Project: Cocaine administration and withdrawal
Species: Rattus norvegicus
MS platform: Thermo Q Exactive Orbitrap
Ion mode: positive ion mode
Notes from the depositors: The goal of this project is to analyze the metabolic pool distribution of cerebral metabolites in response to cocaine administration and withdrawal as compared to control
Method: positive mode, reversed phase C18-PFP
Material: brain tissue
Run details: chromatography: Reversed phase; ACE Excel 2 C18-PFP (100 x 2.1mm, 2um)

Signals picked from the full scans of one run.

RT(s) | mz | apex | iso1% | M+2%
145 | 663.9 | 7.0e4 | - | -
145 | 449.0 | 4.1e4 | - | -
145 | 527.6 | 7.2e4 | - | -
145 | 605.7 | 6.5e4 | - | -
145 | 769.5 | 4.7e4 | - | -
145 | 470.8 | 4.6e4 | - | -
146 | 262.2 | 9.3e4 | 23 | -
146 | 448.5 | 5.5e4 | - | -
146 | 789.9 | 5.4e4 | - | -
146 | 698.5 | 4.3e4 | - | -
146 | 375.1 | 1.7e5 | 34 | 9
146 | 413.1 | 1.6e5 | 25 | 17
146 | 237.1 | 1.2e5 | 20 | -
146 | 626.1 | 1.2e5 | - | -
146 | 610.6 | 1.1e5 | 42 | -
146 | 976.3 | 9.6e4 | - | -
146 | 575.6 | 8.6e4 | - | -
146 | 608.2 | 6.6e4 | - | -
146 | 573.0 | 6.2e4 | - | -
146 | 254.0 | 5.7e4 | - | -
146 | 732.1 | 5.4e4 | - | -
146 | 413.9 | 4.4e4 | - | -
147 | 241.0 | 1.2e5 | 18 | -
147 | 631.8 | 1.0e5 | - | -
147 | 947.0 | 6.5e4 | - | -
147 | 669.5 | 6.5e4 | - | -
147 | 650.6 | 5.7e4 | - | -
147 | 609.0 | 5.6e4 | - | -
147 | 259.2 | 4.8e4 | - | -
147 | 542.8 | 4.7e4 | 56 | -
147 | 709.2 | 4.7e4 | - | -
147 | 283.2 | 4.5e4 | - | -
147 | 561.3 | 4.0e4 | - | -
147 | 305.3 | 4.0e4 | - | -
147 | 597.0 | 1.3e5 | 53 | -
147 | 813.9 | 1.1e5 | - | -
147 | 207.2 | 9.2e4 | - | -
147 | 370.3 | 7.9e4 | - | -
147 | 797.3 | 7.6e4 | - | -
147 | 757.5 | 6.7e4 | - | -
147 | 669.9 | 6.2e4 | - | -
147 | 477.9 | 5.6e4 | - | -
147 | 657.3 | 5.0e4 | 35 | -
147 | 731.3 | 3.9e4 | - | -
147 | 314.1 | 1.1e5 | 28 | -
147 | 493.2 | 9.2e4 | - | -
147 | 813.0 | 7.5e4 | - | -
147 | 569.9 | 5.1e4 | - | -
147 | 583.8 | 4.2e4 | - | -
147 | 652.7 | 4.0e4 | - | -
148 | 477.2 | 1.7e5 | - | -
148 | 794.3 | 1.6e5 | 69 | -
148 | 537.6 | 1.1e5 | - | -
148 | 545.3 | 6.0e4 | - | -
148 | 360.9 | 1.3e5 | - | -
149 | 361.2 | 9.7e4 | - | -
149 | 659.2 | 6.0e4 | - | -
149 | 218.1 | 5.5e4 | - | -
149 | 495.3 | 5.3e4 | 48 | -
149 | 439.6 | 4.6e4 | - | -
149 | 458.2 | 4.5e4 | - | -
149 | 761.5 | 9.8e4 | 40 | -
149 | 457.4 | 9.1e4 | - | -
149 | 488.5 | 1.3e5 | - | -
149 | 767.0 | 1.0e5 | - | -
149 | 649.6 | 8.1e4 | - | -
149 | 438.2 | 7.8e4 | - | -
149 | 613.9 | 6.7e4 | - | -
149 | 578.0 | 5.5e4 | - | -
149 | 636.2 | 4.9e4 | - | -
149 | 720.4 | 4.5e4 | - | -
150 | 366.8 | 1.1e5 | - | -
150 | 401.4 | 5.4e4 | - | -
150 | 407.2 | 4.9e4 | - | -
150 | 656.8 | 4.1e4 | - | -
150 | 905.7 | 4.0e4 | - | -
150 | 870.3 | 8.1e4 | 36 | -
150 | 398.2 | 8.0e4 | - | -
151 | 983.3 | 3.9e4 | - | -
151 | 348.2 | 7.6e4 | - | -
151 | 179.2 | 5.3e4 | - | -
151 | 534.8 | 4.9e4 | - | -
151 | 295.2 | 4.4e4 | - | -
151 | 300.2 | 6.6e4 | - | -
151 | 624.2 | 5.2e4 | - | -
152 | 752.2 | 7.1e4 | - | -
152 | 804.4 | 4.0e4 | - | -
152 | 594.1 | 1.2e5 | - | -
152 | 364.3 | 1.2e5 | 36 | -
152 | 414.0 | 8.8e4 | - | -
152 | 636.7 | 6.8e4 | - | -
152 | 192.2 | 6.0e4 | - | -
152 | 322.2 | 6.0e4 | - | -
152 | 544.0 | 5.2e4 | - | -
152 | 448.7 | 5.2e4 | - | -
152 | 652.3 | 4.2e4 | - | -
152 | 992.9 | 4.1e4 | - | -
153 | 358.1 | 1.5e5 | - | -
153 | 596.4 | 9.3e4 | - | -
153 | 432.5 | 9.0e4 | - | -
153 | 554.3 | 8.2e4 | 49 | -
153 | 557.9 | 7.5e4 | - | -
153 | 433.5 | 7.4e4 | - | -
153 | 675.3 | 7.0e4 | - | -
153 | 447.8 | 7.0e4 | - | -
153 | 559.0 | 6.6e4 | - | -
153 | 362.1 | 6.0e4 | - | -
153 | 622.4 | 5.7e4 | - | -
153 | 363.2 | 5.5e4 | - | -
153 | 747.6 | 5.3e4 | 62 | -
153 | 519.4 | 5.1e4 | - | -
153 | 440.1 | 4.8e4 | - | -
153 | 152.2 | 4.7e4 | - | -
153 | 845.6 | 4.5e4 | - | -
153 | 818.4 | 4.4e4 | - | -
153 | 590.3 | 1.6e5 | - | -
153 | 151.2 | 1.3e5 | - | -
153 | 589.2 | 1.1e5 | - | -
153 | 544.5 | 9.0e4 | - | -
153 | 572.9 | 8.8e4 | - | -
153 | 813.0 | 8.4e4 | - | -
153 | 374.2 | 8.0e4 | - | -
153 | 708.7 | 7.9e4 | - | -
153 | 586.8 | 7.6e4 | - | -
153 | 582.4 | 7.4e4 | - | -
153 | 576.0 | 6.8e4 | - | -
153 | 583.4 | 6.8e4 | - | -
153 | 634.0 | 6.8e4 | - | -
153 | 659.3 | 6.5e4 | - | -
153 | 638.7 | 6.4e4 | - | -
153 | 794.1 | 5.7e4 | - | -
153 | 684.8 | 5.7e4 | - | -
153 | 859.3 | 5.5e4 | - | -
153 | 803.3 | 5.4e4 | - | -
153 | 556.1 | 5.2e4 | - | -
153 | 617.4 | 4.8e4 | - | -
153 | 753.9 | 4.8e4 | - | -
153 | 439.1 | 4.1e4 | - | -
153 | 666.4 | 4.1e4 | - | -
153 | 201.2 | 1.6e5 | - | -
153 | 207.2 | 1.5e5 | 13 | -
153 | 584.3 | 1.3e5 | 49 | -
153 | 443.8 | 1.3e5 | - | -
153 | 373.7 | 1.1e5 | - | -
153 | 167.2 | 1.1e5 | - | -
153 | 390.2 | 1.0e5 | - | -
153 | 351.2 | 9.5e4 | - | -
153 | 634.5 | 9.4e4 | - | -
153 | 709.5 | 9.1e4 | 38 | -
153 | 644.5 | 8.6e4 | - | -
153 | 803.7 | 8.4e4 | - | -
153 | 795.3 | 7.9e4 | - | -
153 | 577.0 | 7.7e4 | - | -
153 | 658.7 | 7.7e4 | - | -
153 | 773.7 | 7.2e4 | 65 | -
153 | 245.1 | 7.0e4 | - | -
153 | 678.2 | 7.0e4 | - | -
153 | 560.1 | 6.9e4 | - | -
153 | 786.5 | 6.7e4 | 48 | -
153 | 625.8 | 6.7e4 | 50 | -
153 | 686.7 | 6.7e4 | - | -
153 | 478.7 | 6.1e4 | 31 | -
153 | 759.0 | 5.7e4 | - | -
153 | 645.9 | 5.7e4 | - | -
153 | 719.0 | 5.5e4 | 58 | -
153 | 602.9 | 5.5e4 | - | -
153 | 728.9 | 5.4e4 | - | -
153 | 405.1 | 5.4e4 | - | -
153 | 560.9 | 5.4e4 | - | -
153 | 823.6 | 5.3e4 | - | -
153 | 732.7 | 5.1e4 | 72 | -
153 | 588.3 | 5.1e4 | - | -
153 | 706.8 | 5.1e4 | - | -
153 | 515.1 | 4.9e4 | - | -
153 | 614.7 | 4.7e4 | - | -
153 | 728.0 | 4.6e4 | - | -
153 | 838.2 | 4.5e4 | - | -
153 | 858.2 | 4.2e4 | - | -
153 | 705.9 | 4.1e4 | - | -
154 | 796.5 | 1.6e5 | 66 | 20
154 | 110.2 | 1.3e5 | - | -
154 | 591.1 | 1.1e5 | - | -
154 | 735.5 | 1.0e5 | - | -
154 | 602.0 | 7.6e4 | - | -
154 | 373.2 | 7.6e4 | - | -
154 | 849.9 | 6.4e4 | - | -
154 | 903.9 | 5.6e4 | - | -
154 | 613.2 | 5.5e4 | 60 | -
154 | 302.1 | 5.5e4 | - | -
154 | 684.1 | 5.3e4 | - | -
154 | 753.3 | 4.9e4 | - | -
154 | 802.8 | 4.7e4 | - | -
154 | 610.0 | 4.4e4 | - | -
154 | 848.7 | 4.3e4 | - | -
154 | 367.0 | 4.1e4 | - | -
154 | 815.4 | 4.1e4 | 73 | -
154 | 971.9 | 1.5e5 | 41 | -
154 | 778.7 | 1.1e5 | - | -
154 | 792.6 | 8.1e4 | - | -
154 | 606.2 | 7.2e4 | - | -
